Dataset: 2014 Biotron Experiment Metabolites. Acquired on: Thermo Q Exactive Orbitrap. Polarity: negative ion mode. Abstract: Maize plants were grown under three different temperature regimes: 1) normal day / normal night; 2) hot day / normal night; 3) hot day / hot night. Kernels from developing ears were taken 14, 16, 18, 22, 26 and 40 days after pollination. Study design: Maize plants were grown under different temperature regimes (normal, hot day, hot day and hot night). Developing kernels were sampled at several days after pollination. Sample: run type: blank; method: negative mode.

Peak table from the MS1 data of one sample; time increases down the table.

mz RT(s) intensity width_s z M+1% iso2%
411.3218 730 1.6e4 4 - - -
308.9160 730 3.4e4 226 - - -
113.0170 730 3.5e4 6 - - -
312.2260 731 2.1e4 14 - - -
144.9234 732 1.1e5 19 - - -
177.0916 732 7.6e4 5 1 17 -
362.1667 732 6.7e4 5 - - -
279.1600 732 4.8e4 6 1 25 -
193.9070 732 2.1e4 1 - - -
379.2096 732 2.1e4 13 - - -
145.9235 732 1.8e4 7 - - -
126.0308 732 1.7e4 8 - - -
236.1049 732 4.3e4 5 - - -
221.1540 732 4.3e4 5 - - -
220.1458 732 2.9e4 4 - - -
329.1523 733 1.7e4 3 - - -
87.0082 733 1.6e5 8 - - -
429.1498 733 1.1e5 5 1 23 -
497.1386 733 4.2e4 4 - - -
351.1339 733 2.2e4 4 - - -
423.1330 733 1.8e4 2 - - -
264.0722 733 1.8e4 3 - - -
356.2440 734 2.3e4 5 - - -
565.1241 734 1.9e4 2 - - -
112.9539 734 3.5e4 2 - - -
257.1754 734 3.1e4 5 - - -
273.2065 734 2.4e4 5 - - -
318.9510 734 1.7e4 2 - - -
269.1755 734 1.7e4 5 - - -
110.0358 735 1.8e4 6 - - -
360.2753 735 1.2e5 5 1 21 -
182.9210 735 1.6e4 3 - - -
114.9897 736 1.1e5 7 - - -
368.9768 736 2.1e4 5 - - -
343.2120 736 1.7e4 5 - - -
285.2069 736 9.1e4 7 - - -
113.0104 736 1.9e4 17 - - -
127.0148 736 7.4e4 31 - - -
154.9282 736 3.2e4 52 - - -
899.5811 736 2.3e4 3 - - -
197.0290 736 2.1e4 43 - - -
377.1573 737 6.1e4 5 1 25 -
355.1754 737 2.0e4 4 - - -
187.9415 737 1.7e4 15 - - -
112.9725 737 5.3e4 9 - - -
112.9544 737 3.5e4 3 - - -
90.9807 737 2.8e4 3 - - -
512.9589 737 1.9e4 5 - - -
123.0087 737 1.8e4 2 - - -
89.0240 737 1.3e5 17 - - -
99.0083 737 3.2e4 86 - - -
141.0306 737 1.7e4 10 - - -
96.9597 738 1.4e5 10 - - -
87.0082 738 1.5e5 5 - - -
207.1386 739 5.9e4 7 1 17 -
436.8774 739 1.6e4 5 - - -
93.0075 739 9.6e4 12 - - -
380.9756 739 5.5e4 10 1 16 -
262.9111 739 2.0e4 2 - - -
112.9605 739 1.8e4 4 - - -
307.1544 739 1.6e4 4 - - -
379.2096 740 2.3e4 5 - - -
135.0199 740 1.6e4 6 - - -
113.0183 740 2.3e4 2 - - -
82.9713 741 3.5e4 88 - - -
140.9861 741 9.5e4 7 - - -
358.2596 742 1.8e4 4 - - -
129.0194 742 2.9e4 33 - - -
92.0248 742 2.0e4 5 - - -
92.9275 742 1.7e4 2 - - -
287.2223 743 1.1e5 4 1 15 -
140.9861 743 9.3e4 3 - - -
75.0080 743 6.1e4 5 - - -
112.9546 743 3.1e4 2 - - -
177.0402 743 1.9e4 6 - - -
355.2100 743 1.9e4 5 - - -
153.0191 743 1.7e4 3 - - -
313.2386 743 1.4e5 16 1 18 -
381.2260 744 3.1e4 8 - - -
252.0876 744 2.0e4 4 - - -
75.0080 744 6.6e4 6 - - -
142.9814 744 4.5e4 33 - - -
112.9535 745 3.5e4 9 - - -
355.1757 745 1.8e4 5 - - -
452.9224 745 1.1e5 313 - - -
140.9861 745 9.0e4 5 - - -
113.0174 747 3.3e4 6 - - -
343.2121 747 2.7e4 3 - - -
143.0349 747 2.1e4 7 - - -
368.9767 747 7.7e4 7 - - -
435.2961 747 3.8e4 4 1 28 -
399.0087 747 2.4e4 5 - - -
424.0314 747 2.2e4 8 - - -
209.1545 747 1.6e4 3 - - -
412.9666 748 1.9e5 9 1 12 -
397.0112 748 6.2e4 7 - - -
361.0352 748 1.8e4 2 - - -
264.9343 748 1.9e4 8 - - -
475.0273 748 1.6e5 7 1 24 8
91.0259 748 2.6e4 3 - - -
